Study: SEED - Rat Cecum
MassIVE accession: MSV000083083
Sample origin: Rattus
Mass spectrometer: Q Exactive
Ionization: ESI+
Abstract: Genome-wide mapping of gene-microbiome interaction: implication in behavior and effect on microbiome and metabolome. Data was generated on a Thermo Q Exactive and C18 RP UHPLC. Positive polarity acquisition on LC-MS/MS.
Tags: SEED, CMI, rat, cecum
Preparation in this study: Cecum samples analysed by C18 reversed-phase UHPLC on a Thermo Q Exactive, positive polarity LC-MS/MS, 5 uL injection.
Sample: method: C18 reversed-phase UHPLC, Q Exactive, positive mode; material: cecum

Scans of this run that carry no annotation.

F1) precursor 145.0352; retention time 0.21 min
mz	Relative (%)
62.929	5.5
72.081	11.8
84.960	11.1
97.008	9.8
102.970	3.5
103.956	3.2
112.112	3.1
121.966	25.5
122.019	100.0

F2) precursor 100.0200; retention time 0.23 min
mz	Relative (%)
58.933	7.6
58.954	21.9
58.998	80.5
59.931	5.3
59.941	18.1
59.999	7.3
72.937	4.8
75.936	3.5
77.009	66.0
78.009	6.8
82.014	100.0
83.015	6.3
84.081	8.1
95.019	14.6

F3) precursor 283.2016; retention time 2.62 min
mz	Relative (%)
82.065	74.3
84.081	100.0
98.060	4.9
130.086	22.5
154.123	8.4
156.138	6.0
164.837	5.1
178.848	4.9
219.186	32.0
221.962	5.1
237.197	36.7
283.200	58.9

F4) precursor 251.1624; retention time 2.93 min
mz	Relative (%)
51.927	4.5
81.083	5.5
143.918	5.9
150.128	13.5
251.161	100.0

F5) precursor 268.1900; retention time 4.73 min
mz	Relative (%)
72.066	5.5
84.884	5.0
95.917	5.1
215.119	31.5
224.124	30.1
250.177	100.0
268.188	64.7

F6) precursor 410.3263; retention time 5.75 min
mz	Relative (%)
72.937	12.1
81.071	17.4
95.085	25.7
96.121	13.4
119.086	22.8
121.101	15.7
149.133	18.6
154.826	15.0
177.164	17.4
187.150	16.5
215.179	16.6
335.146	35.2
357.279	35.0
389.155	22.6
406.752	16.8
407.167	27.9
410.324	100.0

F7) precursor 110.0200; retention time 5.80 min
mz	Relative (%)
67.055	9.0
72.937	7.6
77.999	8.9
87.004	100.0
96.009	13.2

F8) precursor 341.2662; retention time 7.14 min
mz	Relative (%)
58.029	6.0
85.076	5.8
86.060	13.4
96.961	5.4
178.881	6.6
203.838	6.8
320.329	6.9
341.265	100.0

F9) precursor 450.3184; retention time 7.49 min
mz	Relative (%)
53.937	5.4
67.899	5.9
289.316	7.2
360.326	41.5
429.883	7.7
444.931	7.1
450.317	100.0

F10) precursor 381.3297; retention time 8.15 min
mz	Relative (%)
51.901	5.3
57.974	5.4
129.048	33.8
134.924	6.4
145.043	32.9
149.009	6.3
158.071	7.4
159.920	7.2
338.728	7.9
381.330	100.0

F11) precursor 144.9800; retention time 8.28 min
mz	Relative (%)
62.929	19.5
103.955	15.6
121.966	100.0
144.982	3.0

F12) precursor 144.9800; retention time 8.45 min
mz	Relative (%)
62.929	22.0
103.956	19.0
121.966	100.0
